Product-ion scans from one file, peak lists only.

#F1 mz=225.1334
ms2 = {55.0551: 29, 157.1226: 100, 175.1334: 24}

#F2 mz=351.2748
ms2 = {85.1017: 74, 169.1955: 38, 177.1124: 100, 217.9926: 33, 301.2748: 33}

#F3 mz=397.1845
ms2 = {57.0343: 27, 89.0602: 33, 115.0755: 100, 158.0812: 48, 231.1594: 34, 347.1845: 26}

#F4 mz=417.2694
ms2 = {57.0342: 24, 101.0964: 23, 233.1750: 54, 367.2694: 100}

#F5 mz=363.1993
ms2 = {61.7630: 45, 147.6748: 47, 313.1993: 100}

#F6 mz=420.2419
ms2 = {97.4770: 98, 181.7043: 98, 370.2419: 100}

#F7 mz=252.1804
ms2 = {72.0450: 31, 174.1855: 90, 202.1804: 100}

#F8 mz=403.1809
ms2 = {87.0446: 38, 101.0600: 85, 129.0549: 30, 133.0861: 100, 177.1124: 32, 191.0916: 44, 258.1132: 28, 353.0866: 33, 353.1808: 61}

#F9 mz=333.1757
ms2 = {63.3116: 77, 76.1899: 79, 76.5775: 86, 89.0576: 93, 131.0845: 80, 283.1758: 100}

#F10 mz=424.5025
ms2 = {196.7656: 93, 314.3379: 100, 374.5025: 100}

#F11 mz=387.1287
ms2 = {62.9972: 81, 115.2203: 83, 191.0813: 100, 337.1287: 95}

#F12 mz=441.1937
ms2 = {57.0706: 100, 111.0442: 48, 391.1937: 73}

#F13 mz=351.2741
ms2 = {85.1017: 49, 89.0602: 100, 97.1015: 25, 99.1172: 23, 130.0865: 47, 142.1229: 42, 189.1488: 39, 301.2741: 24}

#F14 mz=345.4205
ms2 = {89.6967: 100, 127.8823: 96, 295.4205: 95}

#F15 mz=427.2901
ms2 = {57.0706: 99, 85.1017: 72, 103.0393: 100, 130.0864: 51, 133.0861: 92, 191.0915: 78, 319.2831: 23, 377.2901: 91}

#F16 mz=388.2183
ms2 = {58.0658: 100, 70.0657: 31, 338.2183: 28}

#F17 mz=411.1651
ms2 = {57.0343: 29, 97.0652: 28, 115.0756: 100, 161.1178: 28, 172.0973: 43, 175.1331: 39, 219.1594: 34, 361.1651: 23}

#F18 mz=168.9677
ms2 = {55.0550: 86, 79.0549: 32, 83.0861: 100, 118.9677: 31}

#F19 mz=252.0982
ms2 = {53.9982: 61, 69.0706: 63, 83.0861: 58, 105.0702: 53, 149.0964: 100, 202.0982: 45}

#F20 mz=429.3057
ms2 = {57.0706: 44, 87.0446: 22, 133.0861: 100, 211.9081: 26, 379.3057: 91}

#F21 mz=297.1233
ms2 = {70.0658: 43, 194.0969: 24, 219.0921: 42, 247.1233: 100}

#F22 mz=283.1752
ms2 = {57.0343: 34, 73.0291: 46, 103.0757: 100, 115.0753: 30, 161.1176: 32, 175.1331: 99, 233.1752: 51}

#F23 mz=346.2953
ms2 = {55.0551: 87, 67.0548: 50, 124.9996: 37, 143.0922: 35, 296.2953: 100}

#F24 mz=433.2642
ms2 = {59.0499: 26, 73.0655: 92, 114.0917: 24, 115.0758: 40, 161.1174: 100, 383.2642: 59}

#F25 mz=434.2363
ms2 = {89.0602: 100, 130.0866: 26, 155.0991: 49, 340.2093: 23, 384.2363: 57}

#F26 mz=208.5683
ms2 = {80.1801: 56, 103.0392: 100, 158.5683: 54}

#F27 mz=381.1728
ms2 = {64.5358: 41, 191.4239: 41, 273.1672: 53, 331.1728: 100}

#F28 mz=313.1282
ms2 = {69.0342: 29, 147.0807: 35, 160.0885: 26, 161.0964: 24, 263.1282: 100}

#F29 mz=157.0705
ms2 = {57.0706: 32, 71.0862: 36, 85.1017: 36, 107.0705: 100}

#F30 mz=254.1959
ms2 = {70.0658: 27, 188.1072: 35, 204.1959: 100}

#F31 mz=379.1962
ms2 = {105.0701: 23, 121.1013: 60, 131.0857: 31, 265.1437: 100, 329.1962: 80}

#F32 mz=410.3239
ms2 = {265.1425: 27, 357.1896: 29, 360.3239: 100}

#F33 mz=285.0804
ms2 = {56.0502: 32, 127.0356: 78, 151.0356: 26, 235.0804: 100}

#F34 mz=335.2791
ms2 = {57.0706: 100, 85.1017: 84, 105.0701: 74, 111.1170: 41, 130.0865: 75, 145.1227: 72, 177.1123: 84, 273.2415: 31, 285.2791: 58}

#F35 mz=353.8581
ms2 = {84.7671: 73, 205.9726: 77, 208.0731: 81, 303.8582: 100}

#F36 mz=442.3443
ms2 = {55.0549: 63, 81.0704: 100, 163.2221: 58, 392.3443: 72}

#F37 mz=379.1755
ms2 = {85.1018: 36, 89.0603: 57, 133.0862: 78, 191.0921: 34, 235.1181: 100, 329.1755: 43}

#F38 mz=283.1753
ms2 = {103.0756: 100, 161.1173: 62, 175.1330: 82, 233.1753: 35}

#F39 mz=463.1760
ms2 = {119.7230: 69, 123.9146: 83, 219.7111: 69, 413.1760: 100}

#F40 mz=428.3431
ms2 = {79.0549: 60, 91.0547: 68, 95.0858: 100, 378.3431: 79}

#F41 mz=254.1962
ms2 = {88.0761: 31, 156.1749: 43, 204.1962: 100}

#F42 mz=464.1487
ms2 = {247.1234: 28, 366.1816: 52, 414.1487: 100}

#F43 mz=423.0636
ms2 = {71.6776: 75, 76.2188: 72, 158.2100: 75, 218.0236: 100, 373.0636: 80}

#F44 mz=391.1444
ms2 = {99.0445: 57, 117.0549: 39, 165.0761: 73, 177.0761: 75, 219.0867: 52, 273.1240: 23, 279.1078: 100, 295.1393: 52, 341.1444: 33}

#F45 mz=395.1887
ms2 = {172.1158: 36, 212.4516: 39, 345.1887: 100}

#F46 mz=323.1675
ms2 = {96.5294: 29, 116.0530: 59, 212.4478: 73, 273.1675: 100}

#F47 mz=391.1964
ms2 = {119.0858: 66, 131.0859: 34, 147.0807: 36, 160.0885: 27, 263.1284: 67, 341.1964: 100}

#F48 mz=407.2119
ms2 = {89.0602: 100, 171.1020: 25, 189.1126: 60, 357.2119: 27}

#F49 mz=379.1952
ms2 = {71.0619: 50, 131.9305: 53, 219.8571: 63, 265.1433: 100, 329.1952: 85}

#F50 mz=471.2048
ms2 = {210.0255: 63, 421.1460: 33, 421.2048: 100}

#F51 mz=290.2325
ms2 = {146.9820: 100, 172.1155: 39, 240.2325: 32}

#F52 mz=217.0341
ms2 = {57.0706: 100, 111.0442: 68, 135.9704: 27, 167.0341: 49}

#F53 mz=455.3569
ms2 = {67.0549: 66, 81.0704: 50, 113.0961: 52, 121.0284: 67, 190.0501: 47, 199.1695: 100, 239.1491: 32, 405.3569: 30}

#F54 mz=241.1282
ms2 = {53.0030: 29, 75.0448: 29, 81.0705: 44, 99.0808: 100, 191.1282: 29}

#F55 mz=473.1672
ms2 = {73.0292: 48, 133.0861: 100, 155.0994: 51, 177.1124: 93, 327.2025: 29, 406.2494: 53, 423.1672: 35}

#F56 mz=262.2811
ms2 = {57.0342: 100, 81.0705: 37, 99.0808: 84, 212.2811: 35}

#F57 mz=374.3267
ms2 = {69.0706: 60, 144.5235: 47, 158.7569: 48, 298.1343: 48, 324.3267: 100}

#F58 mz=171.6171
ms2 = {100.0760: 25, 103.0757: 100, 121.6171: 22}

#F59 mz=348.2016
ms2 = {67.0549: 43, 81.0705: 100, 95.0859: 33, 115.0392: 94, 298.2016: 51}

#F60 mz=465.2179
ms2 = {89.0602: 68, 131.0704: 25, 145.0862: 75, 159.0655: 23, 221.1026: 26, 327.1650: 24, 415.2179: 100}

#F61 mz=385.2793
ms2 = {69.0342: 45, 89.0602: 45, 160.0887: 33, 203.1074: 37, 263.1281: 86, 295.1547: 72, 335.2793: 100}

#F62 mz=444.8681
ms2 = {76.3246: 97, 126.1972: 99, 394.8681: 100}

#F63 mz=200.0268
ms2 = {74.0607: 60, 86.0605: 88, 88.0398: 100, 114.0551: 92, 150.0268: 30}

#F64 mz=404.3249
ms2 = {107.0857: 40, 149.0964: 47, 219.8412: 34, 265.1437: 100, 354.3249: 27}

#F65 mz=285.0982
ms2 = {152.0624: 41, 165.0701: 33, 180.0810: 72, 190.0654: 61, 205.0764: 52, 235.0982: 100}

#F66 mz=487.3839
ms2 = {83.0861: 39, 85.1017: 74, 127.1483: 24, 142.1228: 55, 169.1953: 44, 177.1124: 65, 213.2214: 37, 315.1804: 33, 363.3107: 100, 437.3839: 82}

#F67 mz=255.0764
ms2 = {80.0501: 25, 140.0497: 44, 177.0701: 25, 178.0780: 100, 205.0764: 100}

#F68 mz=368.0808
ms2 = {131.0704: 100, 145.9681: 35, 175.1331: 88, 318.0808: 36}

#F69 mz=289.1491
ms2 = {57.0706: 60, 71.0862: 56, 85.1016: 43, 99.1172: 23, 103.0392: 75, 130.0864: 27, 147.0654: 29, 177.1124: 40, 239.1491: 100}

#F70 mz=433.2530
ms2 = {57.0342: 30, 77.0603: 38, 100.0760: 44, 158.0814: 60, 214.9819: 61, 233.1388: 100, 383.2531: 31}

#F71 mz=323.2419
ms2 = {85.1017: 53, 107.0705: 23, 141.1639: 39, 177.1124: 100, 221.1385: 34, 273.2419: 34}

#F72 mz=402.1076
ms2 = {152.0623: 36, 177.0576: 25, 180.0806: 37, 194.0966: 23, 263.1295: 100, 352.1076: 26}

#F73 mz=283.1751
ms2 = {57.0342: 38, 99.0809: 32, 101.0964: 38, 115.0756: 48, 158.1178: 48, 193.1438: 29, 233.1751: 100}

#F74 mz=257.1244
ms2 = {55.0550: 36, 83.0609: 61, 89.0602: 100, 105.0703: 34, 117.0912: 30, 124.0871: 55, 148.0871: 45, 207.1244: 80}

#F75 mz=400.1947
ms2 = {102.0916: 41, 188.0996: 38, 200.2013: 100, 350.1947: 42}

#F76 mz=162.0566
ms2 = {57.0706: 99, 70.0658: 100, 112.0566: 47}

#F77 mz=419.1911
ms2 = {113.0630: 32, 147.1172: 36, 212.0004: 91, 309.1708: 51, 369.1911: 100}

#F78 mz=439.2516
ms2 = {71.0863: 62, 136.3170: 49, 384.5693: 51, 389.2516: 100}

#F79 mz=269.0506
ms2 = {70.7972: 73, 89.3462: 69, 96.2559: 93, 135.5696: 71, 219.0506: 100}

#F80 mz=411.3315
ms2 = {57.0706: 87, 71.0862: 100, 83.0862: 23, 89.0602: 38, 103.0757: 32, 113.1327: 47, 158.1180: 26, 211.2422: 27, 361.3315: 30}

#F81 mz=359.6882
ms2 = {68.8927: 96, 100.1582: 100, 309.6882: 100}

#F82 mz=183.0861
ms2 = {83.0861: 22, 89.0602: 94, 133.0861: 100}

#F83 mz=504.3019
ms2 = {59.0499: 100, 103.0757: 42, 117.0912: 31, 175.1331: 25, 219.1597: 25, 454.3019: 40}

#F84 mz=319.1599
ms2 = {87.0446: 71, 133.0862: 92, 175.0968: 46, 209.1026: 35, 267.1156: 32, 269.1599: 100}

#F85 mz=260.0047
ms2 = {87.0446: 100, 103.0759: 24, 210.0047: 34}

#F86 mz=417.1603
ms2 = {71.0499: 51, 99.0444: 100, 144.0660: 54, 177.0765: 83, 221.1025: 93, 265.1281: 93, 367.1602: 69}

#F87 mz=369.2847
ms2 = {57.0707: 100, 107.0705: 43, 151.0969: 39, 177.1125: 87, 319.2847: 35}

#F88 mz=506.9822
ms2 = {171.2559: 97, 322.6514: 100, 456.9822: 95}

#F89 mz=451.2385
ms2 = {75.0450: 28, 87.0445: 60, 99.0444: 34, 107.0704: 40, 177.1124: 100, 239.1493: 51, 283.1751: 40, 401.2385: 40}

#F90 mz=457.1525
ms2 = {79.6675: 38, 177.6082: 39, 332.1760: 42, 407.1525: 100}

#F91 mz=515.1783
ms2 = {67.6723: 39, 80.1763: 39, 113.2199: 39, 200.6094: 39, 338.9838: 40, 465.1783: 100}
